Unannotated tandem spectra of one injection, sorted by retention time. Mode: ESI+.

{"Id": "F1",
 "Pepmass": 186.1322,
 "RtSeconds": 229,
 "mz_values": [85.0303, 97.0459, 107.0541, 121.0697, 127.0767, 127.1110, 145.1004, 162.0086, 163.0070, 163.1154, 164.1135, 177.0951, 181.1256, 186.1296],
 "intensity_values": [0.07, 0.07, 0.07, 0.07, 0.07, 0.08, 0.08, 0.07, 0.05, 1.00, 0.11, 0.06, 0.29, 0.67]}

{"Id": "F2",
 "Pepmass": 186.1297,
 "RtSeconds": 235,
 "mz_values": [75.0253, 107.0552, 111.0853, 144.9837, 145.1050, 159.0965, 163.1167, 164.1082, 181.1249, 181.9610, 182.1274, 186.1289],
 "intensity_values": [0.05, 0.06, 0.01, 0.04, 0.30, 0.05, 1.00, 0.04, 0.49, 0.06, 0.09, 0.51]}

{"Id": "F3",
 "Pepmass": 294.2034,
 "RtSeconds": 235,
 "mz_values": [79.0029, 100.0769, 157.0500, 185.0441, 193.1721, 203.0920, 204.0953, 213.1561, 235.1378, 238.1523, 277.1276, 278.1200, 288.0743, 294.2050],
 "intensity_values": [0.07, 0.25, 0.38, 0.04, 0.08, 0.39, 0.08, 0.06, 0.05, 0.04, 0.35, 0.04, 0.06, 1.00]}

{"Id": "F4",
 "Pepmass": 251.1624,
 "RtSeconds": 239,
 "mz_values": [117.0684, 190.1039, 195.1326, 208.8645, 226.8674, 235.1608, 251.1621],
 "intensity_values": [0.11, 0.17, 0.16, 0.11, 0.06, 0.16, 1.00]}

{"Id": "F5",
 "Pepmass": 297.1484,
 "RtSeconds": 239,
 "mz_values": [123.0416, 153.0568, 172.0646, 205.1171, 209.9847, 237.0984, 245.0680, 249.0910, 261.1297, 279.1437, 280.1480, 292.9037],
 "intensity_values": [1.00, 0.59, 0.47, 0.56, 0.72, 0.72, 0.77, 0.62, 0.29, 0.52, 0.63, 0.75]}

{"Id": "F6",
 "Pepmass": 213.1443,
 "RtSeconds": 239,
 "mz_values": [95.0508, 126.9912, 167.0405, 201.0601, 213.1479],
 "intensity_values": [0.23, 0.14, 0.20, 0.21, 1.00]}

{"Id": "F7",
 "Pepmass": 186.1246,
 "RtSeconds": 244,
 "mz_values": [95.0149, 107.0515, 116.0054, 127.0965, 140.1471, 145.1051, 161.0949, 163.1144, 164.1201, 176.0221, 180.0170, 181.1234, 182.1263],
 "intensity_values": [0.03, 0.04, 0.07, 0.15, 0.05, 0.10, 0.06, 1.00, 0.08, 0.07, 0.04, 0.24, 0.10]}

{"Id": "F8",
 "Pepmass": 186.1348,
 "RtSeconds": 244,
 "mz_values": [89.0426, 127.0965, 139.9998, 145.1132, 161.0988, 163.1146, 164.1186, 181.1255, 182.1255, 186.1323],
 "intensity_values": [0.06, 0.14, 0.04, 0.03, 0.05, 1.00, 0.10, 0.26, 0.06, 0.36]}

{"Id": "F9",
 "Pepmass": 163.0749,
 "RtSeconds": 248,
 "mz_values": [105.0329, 163.0753],
 "intensity_values": [0.44, 1.00]}

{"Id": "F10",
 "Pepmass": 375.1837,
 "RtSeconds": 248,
 "mz_values": [165.0671, 166.0778, 201.0469, 202.0516, 203.0421, 261.1133, 275.0029, 299.0728, 301.2030, 327.1496, 341.1528, 351.0481, 373.2214, 375.1884],
 "intensity_values": [0.28, 0.39, 1.00, 0.18, 0.47, 0.10, 0.10, 0.09, 0.11, 0.12, 0.09, 0.09, 0.10, 0.52]}

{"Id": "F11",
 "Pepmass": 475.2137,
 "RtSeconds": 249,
 "mz_values": [174.0708, 195.1301, 217.1079, 261.1102, 271.0748, 299.1105, 331.0963, 360.1255, 367.1161, 387.1612, 401.1849, 402.1843, 473.2381, 475.2155],
 "intensity_values": [0.06, 0.05, 0.07, 0.05, 0.07, 0.07, 0.05, 0.06, 0.06, 0.13, 0.07, 0.07, 0.06, 1.00]}

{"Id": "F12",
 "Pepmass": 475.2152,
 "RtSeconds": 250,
 "mz_values": [80.0498, 133.0839, 200.0981, 238.0774, 248.1104, 265.1385, 290.9321, 299.1121, 313.1242, 331.0562, 359.1279, 387.1667, 388.1700, 475.2155],
 "intensity_values": [0.02, 0.05, 0.02, 0.03, 0.02, 0.02, 0.02, 0.05, 0.08, 0.02, 0.05, 0.11, 0.02, 1.00]}

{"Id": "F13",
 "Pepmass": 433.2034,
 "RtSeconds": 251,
 "mz_values": [111.0477, 155.0791, 173.0798, 175.0405, 191.0686, 217.1123, 274.9836, 278.1940, 299.1050, 369.0896, 389.1703, 392.1528, 431.2444, 433.2046],
 "intensity_values": [0.21, 0.11, 0.33, 0.14, 0.17, 0.10, 0.10, 0.06, 0.07, 0.04, 0.05, 0.06, 0.14, 1.00]}

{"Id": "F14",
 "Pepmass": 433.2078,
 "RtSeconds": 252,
 "mz_values": [89.0614, 111.0447, 151.1163, 155.0683, 173.9166, 217.1102, 217.2012, 243.1322, 245.1284, 246.1115, 247.1093, 283.1600, 346.1497, 433.2121],
 "intensity_values": [0.17, 0.15, 0.08, 0.31, 0.08, 0.27, 0.06, 0.10, 0.11, 0.08, 0.12, 0.17, 0.13, 1.00]}

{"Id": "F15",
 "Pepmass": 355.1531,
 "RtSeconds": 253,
 "mz_values": [137.0609, 138.0606, 145.0636, 163.0759, 177.0899, 178.0950, 179.0725, 181.1253, 219.1009, 282.1283, 331.0761, 338.2053, 353.1635, 355.1579],
 "intensity_values": [0.83, 0.10, 0.06, 0.09, 1.00, 0.38, 0.46, 0.05, 0.16, 0.09, 0.14, 0.16, 0.13, 0.57]}

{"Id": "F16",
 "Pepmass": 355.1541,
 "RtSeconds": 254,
 "mz_values": [122.0383, 137.0599, 138.0631, 145.0656, 148.0466, 163.0754, 164.0775, 177.0906, 178.0889, 179.0721, 180.0780, 241.1730, 353.3781, 355.1563],
 "intensity_values": [0.03, 1.00, 0.08, 0.04, 0.04, 0.17, 0.03, 0.97, 0.05, 0.57, 0.05, 0.03, 0.03, 0.48]}

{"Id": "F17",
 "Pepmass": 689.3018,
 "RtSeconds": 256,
 "mz_values": [173.0791, 197.0769, 261.1264, 279.0590, 316.2009, 321.1547, 351.0085, 395.1588, 440.0153, 477.2270, 543.2413, 645.3302, 651.2203, 689.3019],
 "intensity_values": [0.02, 0.02, 0.02, 0.02, 0.03, 0.02, 0.02, 0.02, 0.02, 0.02, 0.02, 0.02, 0.02, 1.00]}

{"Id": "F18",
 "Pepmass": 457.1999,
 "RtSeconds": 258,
 "mz_values": [89.0567, 121.0981, 209.1202, 217.1174, 241.1389, 265.1503, 275.0525, 278.0973, 281.0861, 337.2316, 395.1485, 454.1964, 455.2970, 457.1961],
 "intensity_values": [0.18, 0.23, 0.23, 0.23, 0.53, 0.25, 0.19, 0.33, 0.23, 0.27, 0.18, 0.19, 0.19, 1.00]}

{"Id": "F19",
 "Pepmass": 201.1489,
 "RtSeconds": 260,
 "mz_values": [99.0445, 132.1078, 143.9815, 155.0825, 201.1518],
 "intensity_values": [0.10, 0.05, 0.08, 0.12, 1.00]}

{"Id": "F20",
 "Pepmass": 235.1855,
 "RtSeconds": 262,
 "mz_values": [86.0969, 135.0117, 188.1324, 235.1822],
 "intensity_values": [0.15, 0.05, 0.07, 1.00]}

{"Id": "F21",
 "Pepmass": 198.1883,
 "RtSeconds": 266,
 "mz_values": [93.0742, 149.9424, 161.0963, 168.9913, 176.9785],
 "intensity_values": [1.00, 0.80, 0.85, 0.85, 0.85]}

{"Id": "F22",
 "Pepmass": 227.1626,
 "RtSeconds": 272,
 "mz_values": [175.1536, 199.0847, 227.1625],
 "intensity_values": [0.09, 0.03, 1.00]}

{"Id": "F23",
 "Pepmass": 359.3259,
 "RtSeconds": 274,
 "mz_values": [153.0899, 183.1701, 237.1408, 240.2324, 241.2438, 278.0962, 286.9105, 298.1025, 301.0831, 335.9561, 341.1941, 357.1367, 357.2062, 359.3231],
 "intensity_values": [0.05, 0.07, 0.05, 1.00, 0.37, 0.05, 0.07, 0.06, 0.06, 0.06, 0.06, 0.06, 0.05, 0.92]}

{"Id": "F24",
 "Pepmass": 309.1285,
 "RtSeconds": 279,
 "mz_values": [162.1031, 165.0904, 250.1387, 275.1945, 280.8504, 289.0954, 289.1810, 309.1308],
 "intensity_values": [0.11, 0.14, 0.11, 0.12, 0.11, 0.07, 0.08, 1.00]}

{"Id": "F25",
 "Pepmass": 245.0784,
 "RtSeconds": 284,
 "mz_values": [186.9984, 245.0766],
 "intensity_values": [0.07, 1.00]}

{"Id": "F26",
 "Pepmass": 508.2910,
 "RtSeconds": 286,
 "mz_values": [131.0494, 133.0871, 135.1024, 137.0606, 163.0755, 164.0784, 178.1145, 207.0655, 207.0999, 221.1129, 232.1849, 339.1631, 383.0661, 491.2692],
 "intensity_values": [0.09, 0.08, 0.10, 0.13, 1.00, 0.19, 0.06, 0.06, 0.08, 0.10, 0.07, 0.07, 0.06, 0.16]}

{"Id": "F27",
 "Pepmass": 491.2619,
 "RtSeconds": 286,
 "mz_values": [122.0452, 131.0485, 131.0741, 133.0881, 137.0595, 163.0765, 164.0602, 164.0827, 179.1303, 195.1017, 233.0716, 393.2072, 427.1990, 491.2676],
 "intensity_values": [0.06, 0.06, 0.06, 0.07, 0.28, 1.00, 0.08, 0.15, 0.07, 0.07, 0.08, 0.07, 0.07, 0.08]}

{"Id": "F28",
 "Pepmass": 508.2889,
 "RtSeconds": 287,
 "mz_values": [131.0484, 135.0999, 137.0594, 163.0771, 164.0779, 177.1166, 179.0630, 192.0913, 207.1009, 221.1150, 223.0958, 339.1590, 491.2580, 508.2951],
 "intensity_values": [0.07, 0.09, 0.05, 1.00, 0.14, 0.09, 0.05, 0.05, 0.08, 0.05, 0.06, 0.09, 0.23, 0.04]}

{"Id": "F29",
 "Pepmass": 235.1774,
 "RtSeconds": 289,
 "mz_values": [86.0959, 99.9849, 217.1116, 235.1807],
 "intensity_values": [0.11, 0.10, 0.05, 1.00]}

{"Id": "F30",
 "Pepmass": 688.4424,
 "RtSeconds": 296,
 "mz_values": [117.0918, 177.1120, 197.1908, 205.1456, 250.2580, 280.2630, 281.2695, 298.2735, 311.2134, 316.2833, 317.2883, 318.2841, 319.9368, 429.1223],
 "intensity_values": [0.03, 0.08, 0.03, 0.03, 0.04, 0.40, 0.05, 0.10, 0.03, 1.00, 0.28, 0.04, 0.03, 0.04]}

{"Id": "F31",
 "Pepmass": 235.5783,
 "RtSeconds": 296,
 "mz_values": [86.0973, 94.0742, 109.1003, 118.1320, 137.0604, 224.0667],
 "intensity_values": [1.00, 0.34, 0.43, 0.24, 0.12, 0.53]}

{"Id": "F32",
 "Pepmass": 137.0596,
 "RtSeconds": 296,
 "mz_values": [122.0349, 123.0372, 137.0597],
 "intensity_values": [0.12, 0.06, 1.00]}

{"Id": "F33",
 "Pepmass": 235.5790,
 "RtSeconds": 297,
 "mz_values": [86.0965, 87.0947, 125.0320, 137.0692, 155.0649, 161.0956, 191.0799, 218.0362],
 "intensity_values": [1.00, 0.19, 0.07, 0.26, 0.18, 0.17, 0.22, 0.22]}

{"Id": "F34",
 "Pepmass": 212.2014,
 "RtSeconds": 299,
 "mz_values": [155.9988, 170.1538, 195.1414, 212.2033],
 "intensity_values": [0.17, 0.23, 0.12, 1.00]}

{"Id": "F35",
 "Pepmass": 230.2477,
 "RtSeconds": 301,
 "mz_values": [107.0653, 109.1004, 178.0082, 205.9673, 212.2411, 215.1681, 230.2505],
 "intensity_values": [0.02, 0.02, 0.03, 0.02, 0.02, 0.02, 1.00]}

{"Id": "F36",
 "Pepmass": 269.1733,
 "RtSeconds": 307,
 "mz_values": [119.0852, 120.0560, 187.0007, 211.0704, 251.1787, 269.1721],
 "intensity_values": [0.08, 0.06, 0.09, 0.06, 0.04, 1.00]}

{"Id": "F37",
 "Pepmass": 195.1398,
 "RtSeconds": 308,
 "mz_values": [111.0430, 111.9687, 195.1367],
 "intensity_values": [0.32, 0.05, 1.00]}

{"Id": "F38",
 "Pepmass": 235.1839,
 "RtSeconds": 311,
 "mz_values": [86.0933, 87.1007, 127.0395, 137.0598, 161.0554, 168.9482, 169.0140, 193.0206, 195.0513, 200.0567, 216.1074, 217.0997, 222.0015, 235.1816],
 "intensity_values": [0.12, 0.03, 0.02, 0.03, 0.05, 0.02, 0.02, 0.02, 0.03, 0.04, 0.04, 0.02, 0.02, 1.00]}

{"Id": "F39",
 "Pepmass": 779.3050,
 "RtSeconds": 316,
 "mz_values": [89.0574, 163.0726, 179.0732, 202.0547, 314.3194, 366.2810, 371.2343, 373.1575, 419.1324, 437.1973, 438.1964, 453.2551, 503.9999, 779.3032],
 "intensity_values": [0.05, 0.05, 0.05, 0.05, 0.06, 0.06, 0.06, 0.07, 0.05, 0.33, 0.13, 0.05, 0.06, 1.00]}

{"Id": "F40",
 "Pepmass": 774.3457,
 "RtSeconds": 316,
 "mz_values": [161.1186, 177.0954, 179.0678, 281.0708, 344.9653, 355.1544, 356.1494, 373.1599, 385.1629, 491.1898, 579.2730, 587.1863, 646.9767, 664.8944],
 "intensity_values": [0.23, 1.00, 0.66, 0.24, 0.20, 0.40, 0.22, 0.51, 0.52, 0.24, 0.21, 0.20, 0.20, 0.21]}

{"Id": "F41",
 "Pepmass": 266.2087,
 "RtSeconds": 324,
 "mz_values": [221.1310, 266.2090],
 "intensity_values": [0.07, 1.00]}

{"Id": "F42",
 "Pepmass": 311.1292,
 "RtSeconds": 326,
 "mz_values": [109.0994, 127.1105, 142.9388, 165.8710, 251.1995, 288.0396, 294.2066, 298.1651, 302.3179, 309.2982, 311.1273],
 "intensity_values": [0.16, 0.12, 0.12, 0.11, 0.11, 0.08, 0.13, 0.21, 0.04, 0.18, 1.00]}

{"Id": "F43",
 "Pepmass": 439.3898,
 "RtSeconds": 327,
 "mz_values": [157.0817, 202.0075, 205.1134, 239.1330, 251.1295, 275.0476, 282.2823, 320.2953, 321.2983, 328.1222, 331.2192, 341.1176, 421.3142, 439.3874],
 "intensity_values": [0.14, 0.11, 0.08, 0.07, 0.12, 0.07, 0.10, 1.00, 0.35, 0.06, 0.06, 0.08, 0.07, 0.42]}

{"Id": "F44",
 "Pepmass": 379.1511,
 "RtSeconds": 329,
 "mz_values": [107.0857, 139.1085, 165.0604, 179.0902, 215.0373, 251.0811, 263.0700, 267.1570, 278.0133, 278.9333, 300.9720, 333.2002, 379.1522],
 "intensity_values": [0.08, 0.11, 0.11, 0.08, 0.06, 0.09, 0.06, 0.09, 0.03, 0.07, 0.08, 0.09, 1.00]}

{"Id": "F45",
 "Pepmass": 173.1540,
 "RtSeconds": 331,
 "mz_values": [87.0445, 89.0577, 103.0765, 173.1524],
 "intensity_values": [0.21, 0.12, 0.23, 1.00]}

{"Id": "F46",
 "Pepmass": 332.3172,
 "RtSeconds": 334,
 "mz_values": [95.0894, 111.0799, 167.0631, 203.1080, 203.1472, 247.1209, 266.2936, 284.2902, 297.2452, 297.2928, 308.8927, 314.2371, 314.3064, 332.3135],
 "intensity_values": [0.09, 0.05, 0.08, 0.07, 0.06, 0.12, 0.07, 0.05, 0.09, 0.07, 0.07, 0.09, 0.28, 1.00]}

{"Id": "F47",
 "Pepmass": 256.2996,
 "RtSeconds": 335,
 "mz_values": [240.2674, 256.3008],
 "intensity_values": [0.01, 1.00]}

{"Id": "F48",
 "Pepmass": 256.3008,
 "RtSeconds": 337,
 "mz_values": [90.0578, 256.2996],
 "intensity_values": [0.01, 1.00]}

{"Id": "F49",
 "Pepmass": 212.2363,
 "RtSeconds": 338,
 "mz_values": [211.0350, 211.1692, 212.2382, 212.2705],
 "intensity_values": [0.14, 0.08, 1.00, 0.06]}

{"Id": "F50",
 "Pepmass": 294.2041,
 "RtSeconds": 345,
 "mz_values": [203.0959, 215.1442, 247.2008, 278.2849, 294.2033],
 "intensity_values": [0.04, 0.02, 0.03, 0.03, 1.00]}

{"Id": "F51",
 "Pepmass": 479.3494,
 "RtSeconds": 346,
 "mz_values": [151.9839, 183.1019, 187.0883, 241.1253, 254.1451, 296.2931, 297.2972, 298.2967, 342.3555, 358.2411, 415.1587, 433.2543, 477.2779, 479.3479],
 "intensity_values": [0.04, 0.02, 0.02, 0.02, 0.02, 1.00, 0.29, 0.04, 0.03, 0.07, 0.03, 0.03, 0.03, 0.52]}

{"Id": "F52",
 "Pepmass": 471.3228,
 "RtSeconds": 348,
 "mz_values": [227.2075, 282.2820, 329.1235, 332.1786, 339.0275, 387.1542, 400.2953, 405.0390, 405.1723, 431.3489, 444.1476, 469.2647, 471.3246],
 "intensity_values": [0.07, 0.10, 0.06, 0.07, 0.08, 0.10, 0.04, 0.07, 0.06, 0.07, 0.07, 0.08, 1.00]}

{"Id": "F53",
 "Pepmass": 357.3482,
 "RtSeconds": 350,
 "mz_values": [110.1102, 111.1145, 123.0419, 135.0165, 162.8754, 197.1450, 223.0520, 294.1687, 296.2926, 297.2978, 298.3115, 299.9396, 357.3447],
 "intensity_values": [0.10, 0.06, 0.05, 0.10, 0.04, 0.01, 0.08, 0.04, 1.00, 0.41, 0.05, 0.01, 0.57]}

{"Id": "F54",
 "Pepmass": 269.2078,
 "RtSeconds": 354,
 "mz_values": [109.1025, 189.0864, 205.1206, 269.2057],
 "intensity_values": [0.03, 0.01, 0.07, 1.00]}

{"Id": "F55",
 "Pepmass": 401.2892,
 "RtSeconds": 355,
 "mz_values": [109.0305, 199.1482, 239.2344, 252.1362, 296.2970, 297.2949, 334.3068, 383.3439, 384.3299, 399.1776, 399.2617, 399.3102, 399.3623, 401.2875],
 "intensity_values": [0.05, 0.05, 0.21, 0.08, 0.24, 0.25, 0.04, 0.03, 0.06, 0.05, 0.17, 0.05, 0.12, 1.00]}

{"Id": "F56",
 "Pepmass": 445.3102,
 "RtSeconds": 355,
 "mz_values": [167.0422, 243.1642, 272.1172, 311.2177, 323.0606, 359.1674, 427.3219, 429.3196, 430.3546, 445.3100],
 "intensity_values": [0.11, 0.12, 0.08, 0.06, 0.05, 0.06, 0.09, 0.07, 0.09, 1.00]}

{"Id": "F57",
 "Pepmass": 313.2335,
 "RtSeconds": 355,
 "mz_values": [97.0300, 123.0770, 184.0708, 189.0993, 203.1486, 255.0045, 294.2128, 313.2328],
 "intensity_values": [0.15, 0.10, 0.04, 0.06, 0.11, 0.11, 0.08, 1.00]}

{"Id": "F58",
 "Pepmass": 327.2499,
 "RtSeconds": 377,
 "mz_values": [181.0581, 181.1167, 191.0121, 212.9064, 235.2077, 325.3307, 327.2505],
 "intensity_values": [0.21, 0.11, 0.10, 0.04, 0.10, 0.11, 1.00]}

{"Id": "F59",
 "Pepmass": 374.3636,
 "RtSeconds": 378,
 "mz_values": [177.1303, 264.2692, 291.3080, 296.3266, 313.1043, 322.3243, 326.3353, 338.3481, 339.3502, 355.2868, 356.3490, 357.3542, 372.2864, 374.3602],
 "intensity_values": [0.09, 0.16, 0.09, 0.16, 0.10, 0.10, 0.12, 0.55, 0.16, 0.26, 0.15, 0.21, 0.12, 1.00]}

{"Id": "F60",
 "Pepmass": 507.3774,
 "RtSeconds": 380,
 "mz_values": [89.0598, 117.0915, 133.0887, 157.1283, 161.0906, 177.1122, 219.1352, 241.2349, 265.1116, 265.1673, 312.3113, 324.3254, 325.3260, 507.3836],
 "intensity_values": [0.07, 0.04, 0.09, 0.04, 0.06, 0.04, 0.05, 0.04, 0.04, 0.04, 0.05, 1.00, 0.19, 0.89]}

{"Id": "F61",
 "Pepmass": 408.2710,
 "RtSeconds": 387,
 "mz_values": [131.0688, 223.0582, 240.1523, 301.1824, 366.0589, 383.1911, 408.2664],
 "intensity_values": [0.20, 0.12, 0.06, 0.14, 0.08, 0.07, 1.00]}

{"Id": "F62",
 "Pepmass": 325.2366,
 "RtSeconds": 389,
 "mz_values": [95.0157, 127.0367, 131.0004, 137.1338, 166.0227, 261.2271, 307.2657, 309.2377, 310.2465, 323.0451],
 "intensity_values": [1.00, 0.83, 0.60, 0.71, 0.52, 0.47, 0.69, 0.53, 0.65, 0.42]}

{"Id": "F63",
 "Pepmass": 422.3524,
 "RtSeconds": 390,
 "mz_values": [85.0277, 109.0295, 117.0414, 117.1186, 127.0392, 133.0902, 145.0501, 151.1049, 180.0869, 236.1583, 341.2565, 370.3070, 393.1986, 420.3908],
 "intensity_values": [0.08, 0.13, 0.13, 0.06, 0.21, 0.47, 1.00, 0.15, 0.17, 0.13, 0.10, 0.09, 0.14, 0.14]}

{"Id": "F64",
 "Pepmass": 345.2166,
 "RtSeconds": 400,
 "mz_values": [88.0410, 106.0848, 215.1678, 255.2195, 283.2668, 284.2626, 298.2503, 298.2763, 327.2729, 331.2137, 345.2171],
 "intensity_values": [0.07, 0.17, 0.18, 0.13, 0.13, 0.12, 0.10, 0.15, 0.10, 0.14, 1.00]}

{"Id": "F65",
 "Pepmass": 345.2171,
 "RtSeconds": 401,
 "mz_values": [101.0405, 137.1334, 151.0924, 186.9709, 225.1116, 261.1346, 283.2647, 345.2153],
 "intensity_values": [0.06, 0.05, 0.08, 0.07, 0.15, 0.07, 0.06, 1.00]}

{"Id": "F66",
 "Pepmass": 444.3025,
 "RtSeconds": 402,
 "mz_values": [151.0924, 161.1298, 190.9523, 277.2513, 303.2894, 311.3232, 329.2309, 347.3116, 348.3176, 364.3396, 389.1611, 397.1840, 421.1857, 442.3504],
 "intensity_values": [0.20, 0.20, 0.14, 0.20, 0.12, 0.22, 0.10, 1.00, 0.43, 0.68, 0.10, 0.11, 0.23, 0.21]}

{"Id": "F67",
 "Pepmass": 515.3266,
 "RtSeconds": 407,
 "mz_values": [89.0614, 133.0867, 177.1116, 195.1208, 239.1521, 241.1557, 277.1475, 281.0531, 299.0612, 300.0686, 309.1979, 367.1771, 435.3692, 436.3662],
 "intensity_values": [0.27, 0.44, 0.54, 0.14, 0.31, 0.16, 0.14, 0.19, 0.41, 0.17, 0.12, 0.14, 1.00, 0.32]}

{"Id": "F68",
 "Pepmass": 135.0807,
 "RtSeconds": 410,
 "mz_values": [95.0495, 107.0467, 135.0803],
 "intensity_values": [0.11, 0.15, 1.00]}

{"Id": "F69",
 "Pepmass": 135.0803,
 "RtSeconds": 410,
 "mz_values": [77.0410, 95.0501, 107.0514, 135.0791],
 "intensity_values": [0.02, 0.08, 0.25, 1.00]}

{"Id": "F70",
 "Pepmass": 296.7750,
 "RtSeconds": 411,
 "mz_values": [137.1301, 163.1539, 165.1682, 170.1929, 181.1719, 197.1997, 198.1854, 199.1842, 239.2384, 240.1080, 266.2084, 283.2769, 295.1475, 295.2287],
 "intensity_values": [0.08, 0.08, 0.05, 0.20, 0.05, 0.75, 1.00, 0.14, 0.09, 0.09, 0.06, 0.04, 0.08, 0.10]}

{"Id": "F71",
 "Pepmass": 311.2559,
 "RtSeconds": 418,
 "mz_values": [267.8321, 292.2570, 311.2546],
 "intensity_values": [0.01, 0.02, 1.00]}

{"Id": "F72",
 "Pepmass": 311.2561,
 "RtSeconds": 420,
 "mz_values": [75.0258, 311.2557],
 "intensity_values": [0.01, 1.00]}

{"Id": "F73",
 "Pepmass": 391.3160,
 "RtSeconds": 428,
 "mz_values": [92.0560, 195.1234, 239.2376, 240.2425, 266.0725, 297.3455, 298.3274, 313.2749, 314.2753, 324.3340, 331.2844, 333.2897, 388.3983, 389.3990],
 "intensity_values": [0.08, 0.08, 0.40, 0.05, 0.06, 0.12, 0.08, 0.63, 0.17, 0.08, 0.41, 0.07, 0.08, 1.00]}

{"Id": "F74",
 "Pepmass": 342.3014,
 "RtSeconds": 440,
 "mz_values": [83.0832, 101.0618, 137.1350, 151.1487, 281.0979, 301.1346, 324.3669, 340.2817, 340.3358, 340.3940, 342.3052],
 "intensity_values": [0.05, 0.04, 0.05, 0.05, 0.03, 0.01, 0.02, 0.04, 0.04, 1.00, 0.11]}

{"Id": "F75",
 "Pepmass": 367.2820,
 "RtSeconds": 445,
 "mz_values": [161.1294, 209.1477, 332.2037, 333.2863, 351.3748, 364.9402, 365.1245, 367.2812],
 "intensity_values": [0.10, 0.10, 0.08, 0.09, 0.07, 0.02, 0.08, 1.00]}

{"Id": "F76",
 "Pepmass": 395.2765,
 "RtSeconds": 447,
 "mz_values": [95.0854, 114.0561, 172.2030, 173.1350, 187.1496, 195.1411, 270.3172, 298.3492, 377.3440, 395.2762],
 "intensity_values": [0.05, 0.04, 0.04, 0.04, 0.05, 0.04, 0.04, 0.03, 0.02, 1.00]}

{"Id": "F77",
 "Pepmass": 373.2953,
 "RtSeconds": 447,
 "mz_values": [103.0731, 197.1279, 201.1465, 202.1485, 229.1787, 230.1849, 261.2544, 299.2570, 331.1601, 354.3929, 355.2428, 355.2829, 356.2849, 373.2953],
 "intensity_values": [0.04, 0.05, 0.74, 0.08, 1.00, 0.15, 0.04, 0.04, 0.04, 0.06, 0.06, 0.44, 0.18, 0.04]}

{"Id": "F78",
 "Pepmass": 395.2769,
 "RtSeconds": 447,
 "mz_values": [107.0877, 111.1203, 123.0774, 177.1661, 198.1869, 231.2008, 237.0971, 271.3142, 298.3400, 299.0986, 352.3936, 366.4073, 382.6894, 395.2760],
 "intensity_values": [0.03, 0.08, 0.04, 0.03, 0.03, 0.04, 0.03, 0.04, 0.04, 0.02, 0.03, 0.02, 0.03, 1.00]}

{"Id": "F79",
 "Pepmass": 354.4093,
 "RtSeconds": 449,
 "mz_values": [77.0066, 96.0850, 111.1150, 117.0728, 127.1105, 131.0849, 287.2451, 313.2903, 317.2851, 331.3035, 332.3062, 339.2968, 349.3180, 354.4088],
 "intensity_values": [0.03, 0.02, 0.02, 0.03, 0.04, 0.03, 0.02, 0.04, 0.02, 0.22, 0.08, 0.02, 0.03, 1.00]}

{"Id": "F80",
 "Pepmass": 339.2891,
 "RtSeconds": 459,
 "mz_values": [95.0869, 339.2878],
 "intensity_values": [0.01, 1.00]}

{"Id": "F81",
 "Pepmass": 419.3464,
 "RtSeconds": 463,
 "mz_values": [95.0780, 97.0630, 179.1864, 195.1299, 219.2108, 267.2711, 271.2514, 285.2793, 341.3033, 342.3127, 359.3188, 360.3200, 361.3199, 400.3463],
 "intensity_values": [0.13, 0.11, 0.11, 0.12, 0.11, 0.67, 0.11, 0.12, 1.00, 0.23, 0.77, 0.22, 0.10, 0.08]}

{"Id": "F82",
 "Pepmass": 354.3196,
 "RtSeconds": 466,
 "mz_values": [97.0497, 131.0862, 135.0790, 155.1778, 161.0945, 206.1256, 211.2440, 232.1469, 262.0980, 313.2971, 331.3031, 332.3111, 333.3142, 354.3206],
 "intensity_values": [0.08, 0.12, 0.17, 0.08, 0.16, 0.08, 0.12, 0.08, 0.10, 0.24, 1.00, 0.18, 0.09, 0.61]}

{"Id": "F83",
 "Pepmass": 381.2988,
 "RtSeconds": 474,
 "mz_values": [95.0900, 109.1035, 125.1335, 155.1450, 219.2084, 238.0582, 251.0828, 267.2640, 318.2781, 321.1611, 362.3347, 379.2779, 379.3162, 381.2975],
 "intensity_values": [0.02, 0.02, 0.02, 0.02, 0.01, 0.02, 0.02, 0.01, 0.02, 0.01, 0.01, 0.02, 0.01, 1.00]}

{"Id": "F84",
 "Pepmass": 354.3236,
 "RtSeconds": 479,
 "mz_values": [95.0179, 97.0996, 99.0660, 103.0313, 113.0797, 131.0884, 149.0959, 225.2008, 245.2303, 313.2909, 331.3009, 332.3148, 349.3181, 350.3112],
 "intensity_values": [0.06, 0.06, 0.14, 0.06, 0.05, 0.07, 0.07, 0.05, 0.07, 0.18, 1.00, 0.19, 0.08, 0.10]}

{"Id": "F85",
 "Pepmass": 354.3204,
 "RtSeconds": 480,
 "mz_values": [75.0304, 77.0062, 99.0648, 117.0712, 131.0876, 147.0867, 177.1646, 234.0275, 313.2964, 331.3030, 332.3054, 333.3121, 349.3102, 354.3187],
 "intensity_values": [0.05, 0.08, 0.07, 0.06, 0.08, 0.06, 0.05, 0.05, 0.16, 0.85, 0.25, 0.09, 0.13, 1.00]}

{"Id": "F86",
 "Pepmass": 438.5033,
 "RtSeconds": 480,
 "mz_values": [203.1453, 210.0776, 214.2469, 239.2509, 241.2027, 247.2474, 248.9967, 267.1268, 269.1489, 271.2037, 271.3196, 289.2183, 298.3356, 438.5035],
 "intensity_values": [0.02, 0.02, 0.02, 0.03, 0.03, 0.02, 0.02, 0.02, 0.02, 0.02, 0.03, 0.02, 0.02, 1.00]}

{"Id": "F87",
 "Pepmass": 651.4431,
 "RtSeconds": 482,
 "mz_values": [117.0908, 155.1808, 166.0865, 175.0998, 239.1271, 250.2263, 255.1385, 311.2956, 337.3061, 395.2007, 477.3489, 507.3593, 649.4294, 651.4387],
 "intensity_values": [0.03, 0.04, 0.05, 0.04, 0.04, 0.04, 0.03, 0.04, 0.05, 0.13, 0.09, 0.05, 0.32, 1.00]}

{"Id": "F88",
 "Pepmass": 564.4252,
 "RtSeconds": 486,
 "mz_values": [90.0712, 118.0945, 133.0872, 175.0945, 177.1150, 212.1383, 221.1445, 255.2412, 282.2776, 436.3102, 473.4328, 561.3840, 562.4643, 564.4205],
 "intensity_values": [0.06, 0.04, 0.04, 0.04, 0.10, 0.04, 0.04, 0.04, 0.12, 0.14, 0.04, 0.06, 0.04, 1.00]}

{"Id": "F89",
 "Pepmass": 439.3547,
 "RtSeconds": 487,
 "mz_values": [93.0682, 124.1246, 173.0982, 187.1496, 189.1647, 191.1741, 219.2103, 243.2170, 247.2110, 261.1811, 271.1961, 299.3412, 304.2402, 437.3231],
 "intensity_values": [0.13, 0.13, 0.15, 0.13, 0.16, 0.22, 0.14, 0.13, 0.19, 0.15, 0.13, 0.17, 0.23, 1.00]}

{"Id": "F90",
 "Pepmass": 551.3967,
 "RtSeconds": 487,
 "mz_values": [133.0910, 161.1165, 163.0759, 163.1553, 166.0931, 177.1145, 265.1006, 266.1674, 267.1148, 341.3586, 527.3906, 549.3716, 549.4185, 551.3909],
 "intensity_values": [0.07, 0.06, 0.07, 0.08, 0.06, 0.13, 0.06, 0.08, 0.06, 0.08, 0.06, 0.15, 0.14, 1.00]}

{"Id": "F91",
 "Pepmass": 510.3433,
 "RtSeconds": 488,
 "mz_values": [97.0983, 177.1060, 195.1200, 221.1487, 264.2630, 285.2257, 339.2834, 341.3443, 386.2803, 474.4273, 503.3107, 507.3840, 508.3651, 508.5480],
 "intensity_values": [0.46, 0.59, 0.46, 0.49, 0.68, 0.65, 0.75, 0.61, 0.62, 0.47, 0.46, 0.54, 0.60, 1.00]}

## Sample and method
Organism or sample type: Homo sapiens
Instrument: maXis
Preparation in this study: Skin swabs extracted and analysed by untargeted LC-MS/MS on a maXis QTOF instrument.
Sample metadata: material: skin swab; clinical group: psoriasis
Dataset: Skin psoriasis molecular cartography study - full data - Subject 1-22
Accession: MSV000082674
